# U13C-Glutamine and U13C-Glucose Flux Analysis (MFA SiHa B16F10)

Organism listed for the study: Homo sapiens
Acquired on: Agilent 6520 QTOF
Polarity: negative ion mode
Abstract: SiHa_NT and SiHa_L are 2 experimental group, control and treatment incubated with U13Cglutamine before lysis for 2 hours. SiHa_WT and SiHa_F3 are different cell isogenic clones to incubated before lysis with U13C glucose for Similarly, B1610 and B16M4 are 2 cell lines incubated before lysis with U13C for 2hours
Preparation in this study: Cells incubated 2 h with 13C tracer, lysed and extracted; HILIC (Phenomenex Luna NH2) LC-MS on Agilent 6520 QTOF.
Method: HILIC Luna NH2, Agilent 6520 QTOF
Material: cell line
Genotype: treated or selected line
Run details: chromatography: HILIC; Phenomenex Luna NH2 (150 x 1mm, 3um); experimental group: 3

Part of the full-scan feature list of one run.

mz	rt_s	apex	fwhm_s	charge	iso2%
477.840	1578	4.5e3	308	-	-
330.894	1578	1.6e3	18	-	-
624.815	1578	1.2e3	9	-	-
198.956	1578	1.2e3	51	-	-
307.080	1578	1.1e3	18	-	-
611.789	1578	1.1e3	184	-	-
285.047	1580	2.0e3	243	-	-
392.854	1580	1.5e3	14	-	-
272.935	1581	1.4e3	9	-	-
999.925	1581	1.1e3	15	-	-
374.850	1582	2.4e3	13	1	-
285.097	1582	1.1e3	9	-	-
555.814	1582	1.1e3	115	-	-
314.878	1583	2.9e3	16	-	-
595.793	1583	2.8e3	53	-	-
593.779	1583	1.7e3	187	-	-
778.774	1583	1.5e3	32	-	-
193.054	1583	1.4e3	141	-	-
212.911	1583	1.1e3	16	-	-
354.856	1584	4.5e3	258	-	-
286.911	1584	1.1e3	24	-	-
648.810	1584	1.1e3	42	1	-
194.936	1585	4.5e3	16	-	-
416.873	1585	4.4e3	322	-	-
516.813	1585	2.1e3	10	-	-
355.854	1585	1.1e3	12	-	-
176.933	1586	2.0e3	17	-	-
736.768	1586	1.6e3	86	1	-
733.770	1586	1.5e3	36	-	-
508.810	1586	1.2e3	98	-	-
452.819	1587	1.8e3	29	-	-
726.789	1587	1.6e3	37	-	-
320.886	1587	1.5e3	40	-	-
512.797	1587	1.4e3	34	-	-
296.885	1587	1.3e3	53	-	-
285.093	1587	1.1e3	7	-	-
431.834	1588	3.1e3	185	-	-
348.857	1588	1.6e3	7	-	-
673.771	1588	1.3e3	11	-	-
195.031	1588	1.1e3	8	-	-
553.818	1589	3.5e3	224	-	-
390.965	1589	1.4e3	25	-	-
382.903	1589	1.2e3	45	-	-
417.871	1589	1.2e3	68	-	-
208.934	1589	1.2e3	39	-	-
276.925	1590	1.6e3	18	-	-
312.836	1590	1.1e3	18	-	-
332.882	1591	2.0e3	98	1	-
674.789	1591	1.6e3	89	-	-
880.019	1592	4.4e3	4	-	-
691.975	1592	3.7e3	3	-	-
1030.014	1592	2.6e3	3	-	-
491.801	1592	2.5e3	198	-	-
631.787	1592	1.3e3	14	-	-
561.813	1593	1.6e3	65	-	-
392.850	1593	1.4e3	10	-	-
422.863	1593	1.3e3	18	-	-
596.817	1594	4.2e3	326	-	-
137.944	1596	3.5e3	4	-	-
270.889	1596	3.3e3	12	-	-
734.769	1596	3.1e3	273	-	-
551.819	1596	2.5e3	16	-	-
330.854	1596	2.3e3	4	-	-
698.757	1596	1.4e3	18	-	-
198.959	1596	1.2e3	4	-	-
562.820	1596	1.2e3	9	-	-
555.821	1596	1.1e3	12	-	-
208.078	1596	1.1e3	5	-	-
275.889	1597	2.7e3	6	-	-
314.889	1597	2.4e3	10	-	-
452.830	1597	1.6e3	10	-	-
275.116	1597	1.4e3	10	-	-
673.776	1597	1.2e3	12	-	-
358.888	1597	1.2e3	9	-	-
604.815	1597	1.1e3	35	-	-
116.970	1598	1.7e3	9	-	-
699.797	1598	1.5e3	16	-	-
286.920	1598	1.3e3	10	-	-
684.792	1598	1.2e3	14	-	-
193.063	1598	1.2e3	6	-	-
820.735	1598	1.1e3	197	-	-
257.935	1599	4.3e3	8	-	-
477.844	1599	4.0e3	19	-	-
408.834	1599	1.6e3	9	-	-
379.915	1599	1.6e3	17	-	-
332.891	1599	1.6e3	7	-	-
272.893	1599	1.6e3	9	-	-
348.869	1599	1.5e3	10	-	-
459.835	1599	1.4e3	18	-	-
374.868	1600	2.0e3	7	-	-
177.050	1600	1.3e3	9	-	-
612.786	1601	4.1e3	197	1	43
595.797	1601	3.1e3	18	-	-
138.944	1601	2.8e3	10	-	-
374.860	1601	2.1e3	9	-	-
436.977	1601	1.9e3	14	-	-
373.874	1601	1.8e3	12	-	-
340.905	1601	1.7e3	8	-	-
432.271	1601	1.4e3	11	-	-
550.771	1602	3.5e3	32	-	-
285.057	1602	2.8e3	9	-	-
537.811	1602	2.5e3	18	1	-
330.858	1602	2.4e3	7	-	-
192.913	1602	2.3e3	9	-	-
119.029	1602	2.3e3	10	-	-
502.846	1602	2.0e3	8	-	-
285.104	1602	1.4e3	11	-	-
521.849	1602	1.4e3	30	-	-
137.947	1603	3.7e3	4	-	-
259.932	1603	3.4e3	7	-	-
59.023	1603	1.7e3	7	-	-
320.896	1603	1.6e3	10	-	-
175.967	1603	1.6e3	8	-	-
132.945	1603	1.6e3	9	-	-
593.785	1603	1.4e3	13	-	-
208.945	1603	1.3e3	6	-	-
196.915	1604	3.7e3	8	-	-
380.913	1604	3.4e3	10	1	-
630.793	1604	2.3e3	91	1	-
345.022	1604	1.8e3	11	-	-
416.280	1604	1.5e3	4	-	-
417.879	1604	1.2e3	12	-	-
449.294	1604	1.1e3	10	-	-
492.807	1605	2.3e3	12	-	-
551.809	1605	2.0e3	7	-	-
628.745	1605	1.5e3	91	-	-
508.819	1605	1.4e3	18	-	-
390.972	1605	1.2e3	8	-	-
434.974	1606	1.2e3	18	-	-
710.769	1606	1.1e3	49	-	-
554.816	1607	2.6e3	9	-	-
400.863	1607	1.5e3	10	-	-
631.793	1607	1.1e3	10	-	-
478.840	1608	1.6e3	10	-	-
339.897	1609	3.2e3	7	-	-
270.882	1610	3.0e3	115	-	-
275.882	1610	2.9e3	24	-	-
492.800	1610	2.5e3	29	-	-
330.849	1610	2.0e3	14	-	-
628.743	1610	1.4e3	14	-	-
195.034	1610	1.3e3	18	-	-
356.995	1610	1.2e3	16	-	-
196.998	1610	1.1e3	8	-	-
194.938	1611	3.5e3	26	-	-
392.849	1611	1.1e3	17	-	-
276.881	1612	2.9e3	24	-	-
345.016	1612	1.9e3	30	-	-
374.853	1612	1.6e3	8	-	-
254.907	1613	2.0e3	36	-	-
473.292	1613	1.4e3	15	-	-
296.888	1613	1.2e3	24	-	-
168.967	1613	1.2e3	8	-	-
489.293	1614	1.3e3	19	-	-
348.858	1614	1.1e3	22	-	-
137.938	1615	3.6e3	56	-	-
390.966	1615	1.6e3	84	-	-
215.915	1615	1.3e3	30	-	-
673.359	1615	1.2e3	15	-	-
138.936	1616	3.2e3	54	-	-
285.097	1616	1.9e3	14	-	-
176.943	1616	1.3e3	8	-	-
659.355	1616	1.1e3	8	-	-
475.299	1617	2.0e3	10	-	-
157.124	1617	1.4e3	42	-	-
248.972	1617	1.3e3	9	-	-
673.372	1617	1.1e3	12	-	-
1001.923	1617	1.1e3	10	-	-
186.974	1618	3.4e3	116	-	-
235.924	1618	1.4e3	40	-	-
434.284	1618	1.1e3	11	-	-
685.368	1619	1.5e3	13	-	-
175.958	1619	1.4e3	18	-	-
682.366	1619	1.1e3	17	-	-
669.367	1620	1.2e3	29	1	-
314.881	1621	1.7e3	7	-	-
659.365	1622	1.3e3	11	-	-
617.349	1622	1.2e3	21	-	-
176.939	1622	1.1e3	7	-	-
517.847	1622	1.1e3	6	-	-
635.361	1623	1.1e3	30	-	-
312.987	1624	3.6e3	67	-	-
643.364	1624	2.1e3	40	-	-
285.048	1625	2.5e3	27	-	-
268.156	1625	1.5e3	22	-	-
361.193	1625	1.3e3	18	-	-
717.388	1625	1.1e3	36	-	-
591.339	1625	1.1e3	23	-	-
473.289	1626	1.8e3	27	-	-
715.382	1626	1.1e3	39	-	-
174.060	1627	2.9e3	149	-	-
607.382	1627	2.3e3	55	-	-
500.657	1627	1.9e3	22	-	-
701.382	1627	1.5e3	40	-	-
476.301	1627	1.5e3	21	-	-
491.300	1627	1.2e3	21	-	-
735.374	1627	1.1e3	41	-	-
487.650	1627	1.1e3	21	-	-
408.992	1628	2.4e3	21	-	-
330.996	1628	2.2e3	45	-	-
483.306	1628	1.4e3	9	-	-
